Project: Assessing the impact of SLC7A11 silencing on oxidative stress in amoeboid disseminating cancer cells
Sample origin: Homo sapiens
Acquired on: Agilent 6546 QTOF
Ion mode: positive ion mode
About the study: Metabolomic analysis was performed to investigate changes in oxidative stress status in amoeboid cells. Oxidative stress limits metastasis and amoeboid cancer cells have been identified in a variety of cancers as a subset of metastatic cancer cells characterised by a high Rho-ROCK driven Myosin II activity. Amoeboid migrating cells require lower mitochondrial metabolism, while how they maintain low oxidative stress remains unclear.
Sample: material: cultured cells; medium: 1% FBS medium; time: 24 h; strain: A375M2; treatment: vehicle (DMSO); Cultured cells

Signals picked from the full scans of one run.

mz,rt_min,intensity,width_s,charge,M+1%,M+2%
246.933,10.64,6.5e3,23,-,-,-
323.119,10.64,5.7e3,4,-,-,-
328.268,10.64,5.2e3,22,-,-,-
789.439,10.66,1.1e4,6,1,44,-
197.988,10.66,9.6e3,16,-,-,-
608.008,10.66,9.3e3,14,-,-,-
166.046,10.66,6.3e3,17,-,-,-
158.026,10.68,1.4e4,15,-,-,-
295.111,10.68,1.1e4,6,-,-,-
386.135,10.68,1.1e4,5,-,-,-
364.081,10.68,7.8e3,6,-,-,-
314.168,10.68,7.3e3,8,-,-,-
353.154,10.68,5.6e3,7,-,-,-
761.992,10.68,5.1e3,16,-,-,-
181.095,10.68,5.1e3,7,-,-,-
370.095,10.69,3.4e4,6,1,19,-
326.129,10.69,3.0e4,7,-,-,-
327.117,10.69,3.0e4,16,1,17,-
291.093,10.69,2.2e4,7,-,-,-
586.028,10.69,1.5e4,15,-,-,-
521.304,10.69,1.2e4,5,-,-,-
328.111,10.69,8.9e3,15,-,-,-
202.051,10.69,8.3e3,14,-,-,-
201.067,10.69,7.9e3,14,-,-,-
540.041,10.69,7.4e3,5,-,-,-
305.107,10.69,5.9e3,6,-,-,-
300.214,10.69,5.9e3,4,-,-,-
460.250,10.71,2.5e4,5,1,35,-
112.111,10.71,1.7e4,7,-,-,-
110.974,10.71,1.4e4,7,-,-,-
144.064,10.71,1.1e4,5,-,-,-
666.206,10.71,1.0e4,5,-,-,-
363.081,10.71,7.6e3,6,-,-,-
341.099,10.71,7.6e3,6,-,-,-
647.019,10.71,6.0e3,6,-,-,-
515.019,10.71,5.5e3,6,-,-,-
124.075,10.71,5.4e3,4,-,-,-
295.094,10.73,3.4e4,6,1,14,-
579.233,10.73,3.1e4,4,-,-,-
857.355,10.73,2.6e4,5,1,42,-
229.153,10.73,2.3e4,6,1,16,-
557.250,10.73,2.2e4,5,-,-,-
143.080,10.73,2.0e4,6,-,-,-
596.262,10.73,1.8e4,5,1,38,-
551.234,10.73,1.7e4,4,-,-,-
141.101,10.73,1.6e4,6,-,-,-
183.148,10.73,1.4e4,6,-,-,-
251.100,10.73,1.3e4,6,-,-,-
493.036,10.73,1.2e4,7,-,-,-
1129.458,10.73,1.1e4,4,-,-,-
325.122,10.73,1.0e4,6,-,-,-
1113.480,10.73,9.9e3,4,-,-,-
972.327,10.73,9.8e3,4,-,-,-
212.035,10.73,9.7e3,13,-,-,-
317.085,10.73,9.4e3,5,-,-,-
158.116,10.73,8.6e3,5,-,-,-
113.004,10.73,8.4e3,10,-,-,-
509.004,10.73,8.2e3,7,-,-,-
694.205,10.73,8.1e3,5,-,-,-
114.054,10.73,8.0e3,4,-,-,-
950.339,10.73,6.5e3,4,-,-,-
573.216,10.73,6.5e3,4,-,-,-
455.079,10.73,5.8e3,4,-,-,-
672.221,10.73,5.3e3,4,-,-,-
410.066,10.74,1.8e4,15,1,26,-
428.226,10.74,1.4e4,5,-,-,-
574.280,10.74,1.1e4,5,-,-,-
366.076,10.74,8.7e3,14,-,-,-
833.464,10.74,8.4e3,4,-,-,-
141.065,10.74,7.1e3,6,-,-,-
461.233,10.74,6.8e3,11,-,-,-
587.031,10.74,5.2e3,12,-,-,-
398.075,10.76,7.8e3,5,-,-,-
623.975,10.76,6.7e3,14,-,-,-
348.235,10.78,2.6e4,8,1,19,-
370.217,10.78,1.2e4,7,-,-,-
265.102,10.78,1.1e4,15,-,-,-
531.214,10.78,9.2e3,6,-,-,-
196.915,10.78,8.6e3,29,-,-,-
396.098,10.79,1.2e4,15,-,-,-
323.144,10.79,8.3e3,10,-,-,-
283.149,10.79,5.8e3,19,-,-,-
826.782,10.79,5.1e3,4,-,-,-
260.183,10.81,1.2e4,5,-,-,-
184.041,10.81,8.9e3,15,-,-,-
533.302,10.81,6.2e3,5,-,-,-
128.069,10.81,6.1e3,21,-,-,-
199.051,10.81,5.4e3,12,-,-,-
450.240,10.83,7.4e3,5,-,-,-
478.052,10.83,6.3e3,12,-,-,-
705.209,10.84,9.4e3,21,-,-,-
214.926,10.86,1.1e4,17,-,-,-
315.092,10.86,7.8e3,4,-,-,-
868.790,10.86,6.6e3,10,-,-,-
1002.217,10.86,6.1e3,5,-,-,-
655.234,10.86,5.2e3,6,-,-,-
323.118,10.88,7.2e3,5,-,-,-
868.727,10.88,6.6e3,9,-,-,-
868.656,10.88,5.8e3,5,-,-,-
939.634,10.88,5.3e3,6,-,-,-
